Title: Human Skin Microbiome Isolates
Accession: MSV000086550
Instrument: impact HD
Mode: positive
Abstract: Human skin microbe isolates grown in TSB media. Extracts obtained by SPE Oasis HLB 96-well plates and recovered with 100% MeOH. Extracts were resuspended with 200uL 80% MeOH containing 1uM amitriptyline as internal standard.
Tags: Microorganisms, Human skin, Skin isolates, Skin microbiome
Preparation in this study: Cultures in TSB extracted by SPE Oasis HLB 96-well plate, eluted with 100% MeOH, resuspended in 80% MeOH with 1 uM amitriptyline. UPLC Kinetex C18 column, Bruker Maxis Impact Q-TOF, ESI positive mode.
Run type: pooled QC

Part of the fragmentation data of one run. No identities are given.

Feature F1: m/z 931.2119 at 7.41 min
peak_mz: [226.937,240.954,267.105,355.061,929.241,931.209]
int: [24,24,27,21,88,999]

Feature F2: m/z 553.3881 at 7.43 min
peak_mz: [313.171,314.174,550.627,551.352,551.630,553.387]
int: [330,87,999,42,428,133]

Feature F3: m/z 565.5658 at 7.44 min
peak_mz: [90.950,281.282,282.267,283.270,299.294,300.298,309.315,310.301,311.305,312.308,327.329,328.329,563.381,565.562]
int: [48,176,999,293,255,71,188,930,224,69,181,53,54,59]

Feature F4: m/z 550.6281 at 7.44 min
peak_mz: [123.015,172.961,191.053,195.079,249.092,277.127,296.322,298.339,299.336,313.169,314.171,547.272,547.348,548.624,550.628]
int: [16,17,18,17,16,17,16,41,14,199,32,16,31,26,999]

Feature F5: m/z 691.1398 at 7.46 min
peak_mz: [90.949,200.934,207.022,223.049,226.938,227.027,299.053,300.054,301.047,309.261,311.282,356.065,357.059,359.019,687.440,688.443,688.559,689.395,689.454,689.510,689.569,691.139]
int: [12,12,12,23,22,11,32,14,39,10,40,16,13,10,92,50,12,10,22,24,23,999]

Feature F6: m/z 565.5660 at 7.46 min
peak_mz: [158.944,281.284,282.267,283.269,284.286,299.298,300.296,309.317,310.300,311.304,327.326,563.380]
int: [49,196,999,197,51,123,41,134,861,269,181,55]

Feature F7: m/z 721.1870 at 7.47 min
peak_mz: [158.943,194.987,237.065,238.063,239.062,284.993,299.050,301.049,355.064,356.063,357.060,359.017,360.019,361.018,373.085,430.080,431.081,587.545,685.437,686.441,719.528,721.186]
int: [53,84,118,93,76,49,57,56,90,76,131,54,61,101,47,45,82,74,999,49,45,907]

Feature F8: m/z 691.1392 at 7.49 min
peak_mz: [90.952,158.943,193.071,223.047,224.051,227.022,282.042,299.052,300.053,301.048,311.287,355.062,356.063,357.061,551.501,687.446,687.504,688.444,689.365,689.421,689.498,691.139]
int: [15,15,12,29,14,15,12,26,25,14,31,12,16,28,12,49,13,43,13,11,26,999]

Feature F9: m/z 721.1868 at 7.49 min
peak_mz: [194.985,223.049,225.028,237.065,238.063,239.063,284.998,285.992,286.994,299.048,301.048,355.061,356.062,357.063,359.021,360.024,361.016,372.102,431.082,685.438,686.437,721.186]
int: [36,41,25,117,37,77,45,24,37,42,38,103,49,106,42,49,80,24,44,343,38,999]

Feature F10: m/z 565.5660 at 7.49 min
peak_mz: [90.949,158.944,181.066,226.937,267.253,281.284,282.267,283.270,284.279,299.296,309.318,310.302,311.303,312.316,327.328,563.349]
int: [78,68,41,76,46,155,999,310,66,206,123,921,258,59,157,52]

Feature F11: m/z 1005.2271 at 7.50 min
peak_mz: [355.064,356.063,357.068,371.092,372.094,430.085,1005.228]
int: [37,24,14,17,25,17,999]

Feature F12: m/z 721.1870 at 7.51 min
peak_mz: [223.048,224.049,225.027,237.065,238.066,239.062,287.000,299.053,301.047,355.061,356.062,357.060,358.064,359.024,360.022,361.019,362.016,373.089,431.085,685.437,686.437,721.186]
int: [43,29,32,160,62,73,38,65,29,83,54,164,29,61,41,73,30,28,48,252,28,999]

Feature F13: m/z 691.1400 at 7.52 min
peak_mz: [64.947,184.872,223.048,227.025,284.997,299.050,301.048,311.287,355.057,356.057,357.061,358.062,519.262,687.439,688.452,688.611,689.445,689.512,689.612,691.139]
int: [19,27,29,28,30,35,31,117,21,32,60,22,22,91,99,28,43,74,27,999]

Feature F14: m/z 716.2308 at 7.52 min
peak_mz: [194.986,223.049,225.027,237.065,238.067,239.064,281.038,285.000,299.051,300.051,301.047,341.011,355.062,356.064,357.057,359.020,360.021,361.018,371.092,429.082,430.083,431.079]
int: [98,197,164,849,226,124,98,254,530,106,110,142,999,328,188,506,206,172,244,336,163,98]

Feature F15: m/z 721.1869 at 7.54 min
peak_mz: [73.019,225.028,237.065,238.064,239.063,284.996,299.053,300.052,301.050,355.061,356.057,357.063,358.058,359.021,360.032,361.014,373.094,431.084,519.261,685.436,686.435,721.186]
int: [41,39,133,52,83,36,55,40,65,74,60,121,54,85,42,103,40,38,39,408,38,999]

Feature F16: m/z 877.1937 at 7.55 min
peak_mz: [211.005,359.049,360.050,361.047,433.069,434.074,435.070,467.097,468.099,469.096,541.118,542.119,543.117,544.117,615.141,616.138,617.140]
int: [70,311,92,54,305,113,56,443,162,109,999,516,375,83,122,70,51]

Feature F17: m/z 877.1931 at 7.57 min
peak_mz: [211.003,359.048,360.050,361.048,433.072,434.072,435.069,467.098,468.099,469.096,541.119,542.120,543.117,544.118,615.141,616.140,617.137]
int: [59,310,101,51,259,124,76,383,157,85,999,500,309,99,120,57,53]

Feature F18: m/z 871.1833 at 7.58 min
peak_mz: [211.003,359.048,433.066,467.098,541.118,542.122,615.140,871.188]
int: [42,201,254,322,999,73,122,157]

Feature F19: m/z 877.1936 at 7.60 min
peak_mz: [211.003,285.026,359.049,360.048,361.047,433.070,434.071,435.068,467.098,468.098,469.095,541.118,542.119,543.118,544.118,615.140,616.140,617.135]
int: [58,48,323,82,44,289,110,61,369,163,90,999,484,297,116,106,72,48]

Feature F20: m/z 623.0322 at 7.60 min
peak_mz: [125.968,289.929,290.916,309.942,311.937,331.945,351.949,373.957,391.968,393.964,395.962,413.970,415.968,455.983,457.975,475.989,477.985,478.981,540.003,541.007,558.015,623.031]
int: [53,90,77,54,55,135,98,68,50,269,82,211,159,268,67,261,416,60,967,105,366,999]

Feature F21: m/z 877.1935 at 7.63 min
peak_mz: [136.978,211.003,359.049,360.050,361.047,433.071,434.071,435.068,467.098,468.098,469.096,541.119,542.120,543.117,544.118,615.138,616.141,617.137]
int: [42,47,313,88,46,302,111,69,373,144,104,999,500,338,111,113,62,46]

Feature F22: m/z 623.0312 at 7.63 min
peak_mz: [269.925,289.933,291.925,311.939,331.944,351.950,373.958,393.965,413.972,415.969,455.984,457.975,475.990,477.984,540.004,541.006,558.016,623.031]
int: [41,86,45,45,136,52,67,188,171,127,239,59,207,418,999,120,354,807]

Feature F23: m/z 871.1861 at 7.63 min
peak_mz: [136.978,211.004,285.027,359.048,433.070,467.099,541.119,542.118,615.138,871.186]
int: [46,46,50,230,251,351,999,85,128,83]

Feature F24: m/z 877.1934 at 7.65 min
peak_mz: [359.049,360.050,361.048,433.070,434.070,435.068,467.098,468.099,469.097,541.119,542.119,543.117,544.118,615.140,616.139,617.137]
int: [319,93,53,318,105,65,381,163,107,999,496,337,103,110,67,44]

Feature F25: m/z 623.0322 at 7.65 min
peak_mz: [125.968,289.932,290.913,331.945,351.956,373.957,393.961,413.969,415.966,455.983,457.978,475.989,476.988,477.986,478.982,495.998,540.003,541.007,558.015,621.420,623.032]
int: [54,74,42,145,116,49,266,170,126,242,71,242,50,326,84,41,999,111,341,50,934]

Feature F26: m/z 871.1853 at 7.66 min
peak_mz: [285.029,359.050,433.070,467.097,541.118,542.119,615.140,871.182]
int: [54,211,237,379,999,83,149,74]

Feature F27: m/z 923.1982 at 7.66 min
peak_mz: [211.004,359.048,360.052,361.049,433.069,434.072,435.066,467.099,468.098,469.093,541.119,542.118,543.117,544.117,615.142,616.140,617.137,855.210,856.210,857.211,858.210,859.208]
int: [50,382,119,60,402,105,68,332,144,110,999,533,339,121,111,52,57,660,427,416,197,69]

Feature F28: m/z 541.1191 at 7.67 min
peak_mz: [147.045,148.044,149.022,158.944,167.034,200.938,256.250,257.254,283.250,284.282,299.050,300.052,301.052,302.049,311.284,312.288,344.966,346.968,353.183,539.282,539.428,541.117]
int: [10,10,13,13,19,12,64,21,27,17,52,36,58,19,34,16,14,14,11,16,11,999]

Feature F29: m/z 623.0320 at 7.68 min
peak_mz: [248.967,269.926,289.931,291.930,329.948,331.943,351.951,371.966,373.957,393.963,413.970,415.966,455.980,457.975,475.990,477.988,478.977,540.002,541.004,558.013,620.443,623.031]
int: [46,56,48,55,46,93,86,51,47,205,142,120,176,59,145,340,53,864,111,303,47,999]

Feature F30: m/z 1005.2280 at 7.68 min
peak_mz: [158.945,299.050,355.060,359.020,429.084,855.216,856.206,857.212,1003.269,1005.233]
int: [17,14,27,20,13,42,25,30,18,999]

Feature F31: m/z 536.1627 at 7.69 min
peak_mz: [73.019,147.046,149.024,167.036,223.047,225.026,239.082,240.081,256.252,281.040,282.043,299.050,300.054,301.050,311.286,341.008,344.968,345.974,359.022,415.031,416.031,417.028]
int: [83,117,321,313,59,140,110,66,72,218,98,999,342,171,95,54,179,51,177,156,80,53]

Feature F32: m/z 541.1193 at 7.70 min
peak_mz: [147.046,149.024,158.943,167.036,168.037,169.034,184.872,256.251,281.042,282.041,283.034,283.252,284.285,299.050,300.050,301.049,302.048,311.284,312.290,346.965,539.280,541.119]
int: [8,22,13,17,9,10,13,39,11,9,12,14,9,36,38,60,13,26,8,12,10,999]

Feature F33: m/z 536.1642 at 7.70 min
peak_mz: [73.018,90.949,147.045,149.024,150.023,167.036,223.048,225.029,239.081,256.251,281.039,282.040,283.034,299.051,300.052,301.051,326.958,344.969,346.967,359.022,415.031,416.028]
int: [47,42,108,294,51,283,59,114,123,82,168,98,87,999,258,120,69,174,43,120,120,72]

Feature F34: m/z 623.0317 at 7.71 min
peak_mz: [269.927,287.936,289.931,290.917,291.926,331.943,351.950,353.947,393.963,395.954,413.970,415.964,455.984,457.983,475.989,477.985,478.972,494.001,540.003,541.008,558.015,623.030]
int: [58,79,77,65,64,186,178,56,213,50,108,171,180,49,220,442,61,47,999,87,341,972]

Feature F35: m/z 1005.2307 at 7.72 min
peak_mz: [226.938,301.046,355.067,357.065,1003.244,1005.228]
int: [12,15,21,14,22,999]

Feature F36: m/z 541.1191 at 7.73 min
peak_mz: [147.044,149.023,150.025,158.945,167.036,168.037,200.936,225.030,256.249,281.041,282.036,283.036,283.253,284.284,299.052,300.051,301.048,302.051,311.285,346.966,418.024,541.118]
int: [7,19,6,7,15,7,9,8,20,10,8,13,8,10,25,22,34,13,16,12,8,999]

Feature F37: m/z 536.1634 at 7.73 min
peak_mz: [73.018,147.044,149.024,167.036,168.038,221.067,223.048,225.030,239.082,281.040,282.041,283.030,299.051,300.052,301.048,326.958,344.968,345.966,359.021,415.028,416.034,417.029]
int: [52,56,280,351,55,59,43,80,100,232,67,70,999,299,153,42,196,90,101,169,73,47]

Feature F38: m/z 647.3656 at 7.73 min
peak_mz: [90.951,147.096,158.941,172.960,177.032,226.943,240.949,347.169,385.266,441.289,644.530,644.604,645.354,645.452,645.490,647.363]
int: [13,16,23,15,12,22,18,30,12,20,14,12,25,14,25,999]

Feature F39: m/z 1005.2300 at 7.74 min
peak_mz: [226.936,355.058,431.076,541.122,1003.260,1005.230]
int: [27,19,17,16,20,999]

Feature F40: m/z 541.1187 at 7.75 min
peak_mz: [147.044,149.024,167.037,239.081,241.075,256.248,281.039,282.036,283.038,284.285,299.052,300.052,301.046,302.049,303.049,311.285,328.956,346.965,417.034,541.118]
int: [8,8,15,7,6,22,8,6,7,8,30,21,30,11,6,14,6,10,6,999]

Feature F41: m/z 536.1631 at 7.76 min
peak_mz: [147.044,149.024,167.036,221.069,223.048,225.028,239.080,281.039,282.041,283.028,299.051,300.052,301.048,326.955,344.968,345.970,346.966,359.020,360.020,415.031,416.030,417.027]
int: [90,270,289,55,47,96,122,279,133,42,999,288,143,67,179,60,41,118,47,122,72,56]

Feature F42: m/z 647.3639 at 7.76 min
peak_mz: [158.944,184.870,193.064,200.937,226.935,291.103,347.170,441.287,587.497,644.523,645.348,645.487,647.364]
int: [34,12,9,12,19,12,24,19,12,9,12,18,999]

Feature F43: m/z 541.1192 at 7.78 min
peak_mz: [149.024,167.035,169.033,256.255,282.038,283.037,284.285,299.050,300.049,301.050,302.051,311.287,345.966,346.968,347.966,417.028,418.034,541.119]
int: [11,15,7,8,10,11,6,21,16,32,6,10,5,10,6,7,5,999]

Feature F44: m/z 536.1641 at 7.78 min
peak_mz: [73.017,147.045,149.025,167.036,168.035,223.047,225.029,239.080,281.040,282.042,283.032,299.051,300.051,301.048,344.968,345.969,346.966,359.020,360.020,415.029,416.030]
int: [51,102,256,252,54,65,104,115,300,75,57,999,371,163,184,89,57,130,57,161,66]

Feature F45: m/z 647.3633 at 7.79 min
peak_mz: [90.950,132.962,134.978,158.944,184.871,197.061,221.099,226.937,240.952,252.867,291.107,347.171,441.288,608.420,645.331,645.490,647.364]
int: [16,11,9,15,11,17,10,18,11,13,16,27,25,22,11,26,999]

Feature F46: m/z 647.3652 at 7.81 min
peak_mz: [104.969,147.096,158.944,172.962,195.082,200.937,216.910,226.937,253.090,347.171,441.291,521.262,608.415,609.427,644.564,645.343,645.484,647.362]
int: [26,48,41,59,25,31,22,31,32,55,31,21,58,46,27,29,35,999]

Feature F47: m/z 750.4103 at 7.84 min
peak_mz: [709.381,710.384,711.381,712.385]
int: [999,413,483,204]

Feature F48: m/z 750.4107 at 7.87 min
peak_mz: [709.382,710.387,711.381,712.383]
int: [999,403,478,186]

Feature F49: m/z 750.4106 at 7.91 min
peak_mz: [709.382,710.386,711.382,712.384]
int: [999,467,462,196]

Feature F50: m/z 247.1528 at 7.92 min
peak_mz: [107.034,124.064,125.066,148.066,165.094]
int: [52,999,49,253,100]

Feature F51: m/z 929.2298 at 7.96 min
peak_mz: [223.048,225.030,284.998,299.050,300.052,301.050,355.061,356.060,357.059,358.059,359.019,360.022,361.020,371.093,372.094,373.091,429.083,430.083,431.079,795.202,796.211,929.230]
int: [50,35,47,90,46,35,267,162,163,38,114,62,65,77,50,56,68,59,54,63,57,999]

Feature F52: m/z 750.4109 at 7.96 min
peak_mz: [88.086,709.380,710.385,711.381,712.383]
int: [43,999,494,572,195]

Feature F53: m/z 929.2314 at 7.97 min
peak_mz: [223.048,284.998,299.052,300.051,301.049,355.061,356.062,357.060,358.059,359.019,360.021,361.020,371.094,372.093,373.090,429.083,430.086,431.080,445.114,795.209,796.203,929.231]
int: [51,78,106,55,37,258,150,149,36,94,64,52,91,68,64,60,70,49,28,58,27,999]

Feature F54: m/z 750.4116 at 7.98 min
peak_mz: [709.383,710.386,711.381,712.385]
int: [999,496,592,221]

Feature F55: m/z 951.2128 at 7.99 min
peak_mz: [359.047,433.069,434.070,435.068,467.097,468.098,469.099,507.091,508.093,541.119,542.119,543.117,544.119,615.139,616.139,617.137]
int: [99,361,97,79,291,147,66,132,57,999,494,422,100,209,112,106]

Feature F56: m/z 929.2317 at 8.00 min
peak_mz: [223.048,225.029,285.000,285.999,299.052,300.051,301.050,341.010,355.062,356.062,357.060,358.063,359.020,360.020,361.018,371.094,372.095,373.089,429.082,430.084,431.080,929.231]
int: [54,33,57,35,92,51,38,32,253,180,128,31,96,73,54,83,49,49,60,59,64,999]

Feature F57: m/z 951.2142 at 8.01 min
peak_mz: [285.027,359.048,433.071,434.071,435.069,467.097,468.098,469.097,507.091,508.094,541.119,542.119,543.117,544.116,615.139,616.139,617.137]
int: [41,62,358,119,89,323,127,93,131,72,999,471,365,105,199,112,79]

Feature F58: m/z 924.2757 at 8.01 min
peak_mz: [167.036,223.048,239.081,281.039,284.998,297.072,299.051,341.009,355.062,356.062,357.060,359.020,360.020,361.018,371.094,372.095,373.088,429.083,430.084,431.082,445.115,446.117]
int: [59,201,63,73,155,101,366,79,999,312,228,394,110,92,441,137,122,354,135,105,113,61]

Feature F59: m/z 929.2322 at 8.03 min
peak_mz: [223.049,225.029,281.039,284.997,299.052,300.052,301.048,355.062,356.063,357.060,358.059,359.020,360.021,361.018,371.094,372.093,373.092,374.091,429.083,430.083,431.084,929.231]
int: [73,37,33,66,135,56,40,313,232,172,46,119,97,55,112,58,60,35,77,75,70,999]

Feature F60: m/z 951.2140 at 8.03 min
peak_mz: [359.049,433.071,434.070,435.070,467.099,468.099,469.096,507.093,508.093,541.119,542.120,543.117,544.116,615.138,616.139,617.139]
int: [73,370,140,73,277,116,88,121,60,999,497,322,114,202,115,94]

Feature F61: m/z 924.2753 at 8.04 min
peak_mz: [223.049,225.029,281.039,284.998,297.072,299.051,300.053,341.009,355.061,356.062,357.060,359.020,360.021,361.019,371.093,372.093,373.086,429.083,430.084,431.080,445.115,446.114]
int: [157,59,88,170,75,342,106,87,999,339,195,388,113,84,388,126,80,325,125,78,113,60]

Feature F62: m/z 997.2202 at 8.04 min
peak_mz: [359.049,433.071,434.074,435.069,467.098,468.099,469.095,507.091,508.088,509.090,541.118,542.119,543.116,544.119,615.140,616.138,617.139,929.230,930.231,931.229,932.228,933.234]
int: [105,497,156,111,267,132,83,182,77,58,999,505,372,108,224,142,79,758,650,654,322,117]

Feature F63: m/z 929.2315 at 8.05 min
peak_mz: [167.036,223.049,225.030,284.997,299.052,300.050,301.049,341.010,355.062,356.063,357.060,358.062,359.021,360.020,361.019,371.093,372.095,373.090,429.082,430.084,431.081,929.231]
int: [37,82,44,85,160,67,64,37,367,238,230,55,160,106,66,113,93,63,99,81,78,999]
